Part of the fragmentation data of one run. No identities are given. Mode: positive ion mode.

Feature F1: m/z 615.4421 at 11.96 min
|mz|Relative intensity|
|---:|---:|
|149.094|10|
|154.025|11|
|193.860|10|
|253.091|10|
|266.290|11|
|335.192|9|
|457.425|11|
|497.191|11|
|550.231|9|
|615.443|100|

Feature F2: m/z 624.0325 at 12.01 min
|mz|Relative intensity|
|---:|---:|
|331.952|2|
|393.969|3|
|455.988|3|
|475.993|3|
|477.988|6|
|540.005|12|
|541.009|3|
|558.016|4|
|622.029|100|
|624.034|3|

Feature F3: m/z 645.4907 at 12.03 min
|mz|Relative intensity|
|---:|---:|
|129.102|3|
|173.077|3|
|181.951|3|
|215.934|3|
|227.126|3|
|308.143|3|
|329.914|3|
|429.866|3|
|629.855|3|
|645.489|100|

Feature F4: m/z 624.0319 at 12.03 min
|mz|Relative intensity|
|---:|---:|
|393.970|4|
|413.975|3|
|415.971|3|
|455.985|3|
|475.992|3|
|477.989|6|
|540.006|15|
|558.017|5|
|622.029|100|
|624.035|4|

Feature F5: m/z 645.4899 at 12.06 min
|mz|Relative intensity|
|---:|---:|
|129.041|2|
|165.116|2|
|169.977|2|
|188.162|2|
|233.178|2|
|273.110|2|
|336.172|2|
|394.340|2|
|611.834|2|
|645.490|100|

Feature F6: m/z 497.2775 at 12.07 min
|mz|Relative intensity|
|---:|---:|
|149.065|17|
|230.065|20|
|265.963|17|
|277.149|19|
|333.193|24|
|345.230|17|
|355.031|19|
|380.095|18|
|441.210|40|
|497.282|100|

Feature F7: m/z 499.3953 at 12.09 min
|mz|Relative intensity|
|---:|---:|
|192.010|5|
|199.005|6|
|236.972|5|
|270.944|5|
|272.151|6|
|409.245|5|
|441.213|13|
|442.213|6|
|497.276|24|
|499.395|100|

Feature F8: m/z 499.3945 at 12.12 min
|mz|Relative intensity|
|---:|---:|
|174.022|4|
|196.141|4|
|222.118|5|
|284.349|4|
|333.188|5|
|343.268|4|
|437.824|4|
|441.218|5|
|497.276|14|
|499.395|100|

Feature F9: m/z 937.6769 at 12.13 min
|mz|Relative intensity|
|---:|---:|
|162.843|9|
|306.978|9|
|453.124|9|
|478.322|17|
|504.340|16|
|507.379|10|
|568.160|9|
|666.638|10|
|934.709|9|
|937.677|100|

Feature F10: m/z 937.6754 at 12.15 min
|mz|Relative intensity|
|---:|---:|
|103.050|9|
|138.059|8|
|168.062|11|
|184.069|7|
|204.086|21|
|350.150|8|
|385.925|9|
|504.346|10|
|891.276|8|
|937.678|100|

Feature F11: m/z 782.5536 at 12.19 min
|mz|Relative intensity|
|---:|---:|
|146.979|100|
|184.070|99|
|467.245|5|
|577.510|27|
|578.511|11|
|599.491|46|
|600.492|18|
|723.480|43|
|724.483|16|
|782.554|60|

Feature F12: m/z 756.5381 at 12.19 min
|mz|Relative intensity|
|---:|---:|
|146.979|29|
|184.070|100|
|441.233|3|
|551.492|13|
|552.496|3|
|573.473|12|
|574.478|3|
|697.466|12|
|698.466|6|
|756.537|15|

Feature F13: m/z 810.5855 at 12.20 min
|mz|Relative intensity|
|---:|---:|
|146.979|14|
|184.070|100|
|185.072|7|
|625.505|8|
|626.511|3|
|627.520|4|
|749.496|6|
|751.513|3|
|808.565|8|
|810.585|12|

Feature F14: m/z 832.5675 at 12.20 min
|mz|Relative intensity|
|---:|---:|
|146.979|70|
|184.070|63|
|627.521|31|
|628.525|18|
|649.506|100|
|650.512|55|
|651.513|22|
|773.498|62|
|774.502|51|
|832.568|85|

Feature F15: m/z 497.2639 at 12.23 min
|mz|Relative intensity|
|---:|---:|
|157.077|11|
|166.097|10|
|184.069|11|
|235.042|11|
|360.016|12|
|414.337|12|
|417.101|11|
|441.201|38|
|442.204|17|
|497.260|100|

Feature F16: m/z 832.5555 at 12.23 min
|mz|Relative intensity|
|---:|---:|
|146.977|32|
|184.067|100|
|361.265|14|
|628.513|21|
|649.497|32|
|650.498|37|
|773.487|30|
|774.488|23|
|775.484|14|
|832.558|36|

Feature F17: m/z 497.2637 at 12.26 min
|mz|Relative intensity|
|---:|---:|
|61.043|15|
|130.081|14|
|190.916|14|
|340.016|15|
|385.149|28|
|430.767|14|
|441.208|19|
|442.210|17|
|443.207|16|
|497.269|100|

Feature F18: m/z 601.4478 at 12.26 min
|mz|Relative intensity|
|---:|---:|
|123.046|4|
|124.081|4|
|178.085|4|
|227.084|4|
|265.134|4|
|352.846|5|
|405.460|5|
|562.720|4|
|598.571|5|
|601.447|100|

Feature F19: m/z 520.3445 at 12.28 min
|mz|Relative intensity|
|---:|---:|
|124.079|18|
|184.075|16|
|251.040|34|
|256.099|14|
|307.100|57|
|357.019|14|
|363.163|100|
|364.165|27|
|365.178|19|
|419.220|22|

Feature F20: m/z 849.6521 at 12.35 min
|mz|Relative intensity|
|---:|---:|
|184.077|3|
|243.189|3|
|296.345|4|
|412.224|4|
|461.701|3|
|495.312|3|
|662.633|6|
|717.536|3|
|782.578|3|
|849.652|100|

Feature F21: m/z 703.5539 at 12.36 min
|mz|Relative intensity|
|---:|---:|
|105.071|3|
|184.078|58|
|185.081|4|
|283.029|3|
|313.281|4|
|338.200|3|
|339.301|4|
|357.216|4|
|563.555|5|
|703.553|100|

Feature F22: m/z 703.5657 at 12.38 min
|mz|Relative intensity|
|---:|---:|
|158.978|3|
|184.081|96|
|185.083|12|
|300.793|4|
|338.198|4|
|339.212|5|
|340.305|5|
|341.212|4|
|519.279|4|
|703.565|100|

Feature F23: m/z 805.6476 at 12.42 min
|mz|Relative intensity|
|---:|---:|
|123.123|7|
|146.990|30|
|184.083|99|
|185.089|9|
|577.745|7|
|603.570|14|
|625.554|9|
|627.683|7|
|749.556|10|
|805.646|100|

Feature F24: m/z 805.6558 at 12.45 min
|mz|Relative intensity|
|---:|---:|
|117.101|4|
|146.993|12|
|184.085|57|
|385.302|5|
|603.574|7|
|604.583|4|
|625.557|8|
|749.557|5|
|750.568|5|
|805.657|100|

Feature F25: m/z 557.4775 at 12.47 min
|mz|Relative intensity|
|---:|---:|
|153.040|9|
|184.088|13|
|204.998|10|
|321.254|9|
|359.803|8|
|463.420|10|
|478.363|9|
|487.865|9|
|506.386|13|
|557.476|100|

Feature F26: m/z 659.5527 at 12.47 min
|mz|Relative intensity|
|---:|---:|
|178.997|8|
|264.289|22|
|315.176|7|
|321.151|7|
|321.255|7|
|327.063|8|
|396.927|8|
|454.223|9|
|502.532|10|
|659.552|100|

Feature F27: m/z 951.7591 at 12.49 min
|mz|Relative intensity|
|---:|---:|
|184.082|12|
|301.291|11|
|406.352|8|
|480.360|10|
|504.389|9|
|698.534|7|
|749.551|7|
|782.624|9|
|783.632|11|
|951.762|100|

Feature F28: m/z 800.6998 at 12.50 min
|mz|Relative intensity|
|---:|---:|
|120.977|13|
|183.232|14|
|184.086|100|
|185.086|17|
|213.236|16|
|301.296|24|
|504.389|14|
|516.325|14|
|668.224|14|
|800.695|16|

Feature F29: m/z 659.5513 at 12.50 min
|mz|Relative intensity|
|---:|---:|
|137.138|7|
|184.083|14|
|201.018|9|
|206.083|9|
|255.162|9|
|266.290|8|
|272.158|8|
|306.941|8|
|502.529|8|
|659.553|100|

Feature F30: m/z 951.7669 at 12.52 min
|mz|Relative intensity|
|---:|---:|
|184.084|17|
|264.291|16|
|395.928|17|
|402.170|11|
|551.547|11|
|577.560|12|
|599.416|10|
|696.973|12|
|764.000|11|
|951.766|100|

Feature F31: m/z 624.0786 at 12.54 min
|mz|Relative intensity|
|---:|---:|
|394.000|4|
|414.007|3|
|416.002|3|
|456.020|3|
|476.029|5|
|478.023|7|
|540.046|13|
|558.058|4|
|622.076|100|
|624.081|3|

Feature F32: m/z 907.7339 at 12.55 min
|mz|Relative intensity|
|---:|---:|
|242.942|9|
|247.177|8|
|306.003|40|
|459.217|9|
|461.417|9|
|527.037|8|
|561.560|8|
|603.596|8|
|756.605|9|
|907.734|100|

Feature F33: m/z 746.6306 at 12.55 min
|mz|Relative intensity|
|---:|---:|
|125.009|16|
|184.086|100|
|185.091|14|
|267.281|11|
|308.318|5|
|405.885|5|
|453.061|5|
|605.595|33|
|606.599|27|
|607.610|7|

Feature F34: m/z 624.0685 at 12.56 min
|mz|Relative intensity|
|---:|---:|
|289.959|2|
|393.992|3|
|415.996|2|
|456.014|3|
|476.020|3|
|478.017|4|
|540.037|12|
|558.049|5|
|622.066|100|
|624.070|3|

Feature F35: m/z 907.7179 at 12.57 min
|mz|Relative intensity|
|---:|---:|
|102.098|7|
|184.089|7|
|185.086|5|
|204.102|7|
|283.036|8|
|305.998|29|
|783.594|6|
|808.630|8|
|904.789|6|
|907.719|100|

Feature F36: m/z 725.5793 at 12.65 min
|mz|Relative intensity|
|---:|---:|
|146.986|24|
|184.077|18|
|520.518|13|
|542.506|100|
|543.510|56|
|544.512|19|
|666.502|71|
|667.504|29|
|668.511|14|
|725.572|52|

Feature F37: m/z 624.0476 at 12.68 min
|mz|Relative intensity|
|---:|---:|
|351.971|2|
|393.978|6|
|413.985|3|
|415.980|3|
|476.005|4|
|478.001|6|
|540.018|15|
|558.028|6|
|622.044|100|
|624.047|3|

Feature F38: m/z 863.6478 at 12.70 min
|mz|Relative intensity|
|---:|---:|
|184.072|15|
|204.087|8|
|208.002|10|
|478.317|9|
|512.196|9|
|542.488|11|
|666.484|7|
|725.552|9|
|726.569|9|
|863.647|100|

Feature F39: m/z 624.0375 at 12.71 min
|mz|Relative intensity|
|---:|---:|
|331.955|3|
|393.974|3|
|413.979|2|
|455.989|3|
|475.996|3|
|477.991|6|
|540.010|14|
|558.018|4|
|622.033|100|
|624.036|3|

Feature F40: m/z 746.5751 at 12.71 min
|mz|Relative intensity|
|---:|---:|
|45.005|4|
|55.903|5|
|104.106|4|
|124.998|6|
|184.074|100|
|184.123|4|
|185.078|6|
|308.299|6|
|605.550|30|
|606.557|21|

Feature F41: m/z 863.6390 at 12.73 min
|mz|Relative intensity|
|---:|---:|
|184.072|26|
|186.075|12|
|204.085|11|
|281.984|10|
|301.273|10|
|591.434|10|
|621.776|10|
|666.484|12|
|861.627|13|
|863.638|100|

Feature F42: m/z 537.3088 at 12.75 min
|mz|Relative intensity|
|---:|---:|
|109.106|11|
|137.130|9|
|264.265|11|
|265.263|9|
|413.087|9|
|462.335|9|
|497.277|20|
|498.295|9|
|535.331|9|
|537.309|100|

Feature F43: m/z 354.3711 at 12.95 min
|mz|Relative intensity|
|---:|---:|
|124.999|11|
|184.073|53|
|185.075|7|
|197.011|8|
|257.263|9|
|264.266|14|
|284.292|36|
|285.296|14|
|337.190|8|
|354.371|100|

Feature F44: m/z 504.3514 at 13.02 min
|mz|Relative intensity|
|---:|---:|
|184.882|33|
|291.110|41|
|345.807|18|
|347.172|100|
|367.190|17|
|435.331|17|
|440.339|17|
|459.306|16|
|501.690|19|
|501.853|17|

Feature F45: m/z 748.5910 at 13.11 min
|mz|Relative intensity|
|---:|---:|
|161.140|3|
|184.074|100|
|185.076|15|
|265.256|3|
|308.290|4|
|605.552|20|
|606.560|8|
|607.564|3|
|746.616|4|
|748.591|7|

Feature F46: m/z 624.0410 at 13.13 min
|mz|Relative intensity|
|---:|---:|
|393.976|4|
|413.983|3|
|415.979|2|
|455.993|4|
|475.999|5|
|477.996|8|
|540.013|13|
|558.025|5|
|622.038|100|
|624.042|4|

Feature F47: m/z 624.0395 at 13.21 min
|mz|Relative intensity|
|---:|---:|
|331.954|3|
|393.971|4|
|413.979|3|
|455.988|3|
|475.997|3|
|477.994|5|
|540.009|16|
|558.019|4|
|622.035|100|
|624.037|2|

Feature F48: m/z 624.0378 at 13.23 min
|mz|Relative intensity|
|---:|---:|
|393.975|4|
|413.979|3|
|415.974|3|
|455.992|3|
|475.998|4|
|477.992|6|
|540.010|11|
|558.020|5|
|622.034|100|
|624.037|3|

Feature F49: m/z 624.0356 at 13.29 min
|mz|Relative intensity|
|---:|---:|
|331.953|3|
|393.973|4|
|455.988|3|
|475.995|4|
|477.991|6|
|540.008|14|
|541.009|2|
|558.018|4|
|622.032|100|
|624.035|3|

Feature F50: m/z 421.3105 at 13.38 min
|mz|Relative intensity|
|---:|---:|
|141.015|12|
|149.027|23|
|152.146|13|
|169.118|12|
|341.211|13|
|365.248|15|
|366.252|14|
|376.250|13|
|419.275|18|
|421.308|100|

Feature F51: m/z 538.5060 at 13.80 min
|mz|Relative intensity|
|---:|---:|
|119.084|2|
|252.263|25|
|253.268|8|
|264.262|100|
|265.263|20|
|266.267|4|
|282.272|20|
|283.275|5|
|502.476|3|
|520.493|5|

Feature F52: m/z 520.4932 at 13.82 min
|mz|Relative intensity|
|---:|---:|
|150.928|11|
|184.888|17|
|206.975|12|
|214.139|10|
|215.015|10|
|252.258|31|
|264.258|100|
|265.265|13|
|282.271|13|
|520.498|16|

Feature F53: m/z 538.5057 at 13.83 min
|mz|Relative intensity|
|---:|---:|
|125.128|2|
|252.261|14|
|253.262|3|
|264.260|100|
|265.263|18|
|282.271|13|
|283.272|6|
|490.482|2|
|520.497|4|
|535.312|2|

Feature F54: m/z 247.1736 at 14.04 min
|mz|Relative intensity|
|---:|---:|
|124.089|100|
|125.091|16|
|126.099|11|
|148.090|9|
|165.116|14|
|174.135|10|
|189.112|7|
|190.120|8|
|205.117|7|
|215.118|8|

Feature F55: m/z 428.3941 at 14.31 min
|mz|Relative intensity|
|---:|---:|
|121.099|7|
|133.988|8|
|158.968|11|
|184.897|9|
|199.978|8|
|243.853|7|
|256.217|7|
|315.181|8|
|414.392|9|
|428.396|100|

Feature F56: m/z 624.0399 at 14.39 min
|mz|Relative intensity|
|---:|---:|
|291.941|3|
|331.954|4|
|393.976|6|
|413.976|4|
|415.976|3|
|477.996|7|
|540.014|14|
|558.025|4|
|622.036|100|
|624.039|4|

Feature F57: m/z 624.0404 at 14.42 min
|mz|Relative intensity|
|---:|---:|
|331.957|2|
|393.973|4|
|413.982|3|
|475.998|4|
|477.994|7|
|540.012|15|
|541.012|2|
|558.018|4|
|622.036|100|
|624.042|5|

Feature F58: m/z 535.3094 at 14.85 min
|mz|Relative intensity|
|---:|---:|
|158.966|22|
|174.046|16|
|203.064|16|
|205.046|16|
|301.216|16|
|343.259|16|
|355.253|18|
|355.966|16|
|533.480|17|
|535.312|100|

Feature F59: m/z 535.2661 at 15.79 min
|mz|Relative intensity|
|---:|---:|
|142.906|12|
|154.116|11|
|162.007|11|
|198.922|11|
|198.978|12|
|327.176|12|
|361.130|12|
|401.147|11|
|488.694|11|
|535.263|100|

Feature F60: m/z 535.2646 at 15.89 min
|mz|Relative intensity|
|---:|---:|
|123.102|10|
|243.068|11|
|267.190|11|
|325.180|12|
|345.178|12|
|365.124|15|
|383.098|13|
|397.243|12|
|532.315|14|
|535.264|100|

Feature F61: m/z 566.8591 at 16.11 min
|mz|Relative intensity|
|---:|---:|
|90.975|24|
|146.999|14|
|158.955|100|
|226.939|25|
|273.059|14|
|284.787|14|
|294.923|14|
|304.078|15|
|429.143|14|
|563.341|14|

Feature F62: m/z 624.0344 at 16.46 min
|mz|Relative intensity|
|---:|---:|
|393.969|4|
|413.975|2|
|415.972|2|
|455.987|3|
|475.993|3|
|477.989|5|
|540.005|11|
|558.015|5|
|622.029|100|
|624.035|2|

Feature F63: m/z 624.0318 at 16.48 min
|mz|Relative intensity|
|---:|---:|
|331.953|2|
|393.970|3|
|413.973|2|
|455.988|2|
|475.993|3|
|477.989|4|
|540.005|13|
|558.016|4|
|622.029|100|
|624.034|2|

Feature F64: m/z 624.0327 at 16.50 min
|mz|Relative intensity|
|---:|---:|
|331.953|2|
|351.958|2|
|393.970|4|
|455.986|3|
|475.993|3|
|477.989|6|
|540.005|12|
|558.015|5|
|622.029|100|
|624.034|3|

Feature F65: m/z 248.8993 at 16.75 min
|mz|Relative intensity|
|---:|---:|
|113.964|15|
|115.958|100|
|124.066|13|
|124.085|26|
|133.971|23|
|142.012|13|
|148.086|18|
|190.100|15|
|203.939|20|
|208.882|17|

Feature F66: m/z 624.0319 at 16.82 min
|mz|Relative intensity|
|---:|---:|
|393.969|3|
|413.975|2|
|455.986|2|
|475.990|3|
|477.987|5|
|540.004|13|
|541.005|2|
|558.014|5|
|622.029|100|
|624.029|2|

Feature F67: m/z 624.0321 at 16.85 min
|mz|Relative intensity|
|---:|---:|
|331.952|2|
|393.969|3|
|413.974|2|
|455.985|3|
|475.991|3|
|477.987|5|
|540.004|11|
|558.015|5|
|622.029|100|
|624.032|2|

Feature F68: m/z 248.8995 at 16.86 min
|mz|Relative intensity|
|---:|---:|
|112.899|9|
|113.962|17|
|115.958|100|
|132.972|9|
|133.968|21|
|135.970|10|
|137.960|9|
|185.926|11|
|190.933|9|
|198.926|9|

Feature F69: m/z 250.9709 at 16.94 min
|mz|Relative intensity|
|---:|---:|
|97.987|13|
|113.963|25|
|115.958|100|
|116.960|15|
|126.028|10|
|133.969|41|
|159.924|11|
|167.912|16|
|185.924|15|
|218.862|11|

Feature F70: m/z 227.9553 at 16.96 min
|mz|Relative intensity|
|---:|---:|
|97.969|51|
|100.931|73|
|101.938|35|
|113.963|33|
|117.933|50|
|118.942|33|
|128.938|36|
|141.957|36|
|145.928|57|
|163.939|100|

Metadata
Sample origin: Homo sapiens
Instrument: maXis
Run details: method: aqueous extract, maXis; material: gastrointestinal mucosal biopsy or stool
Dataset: Human dataset
Accession: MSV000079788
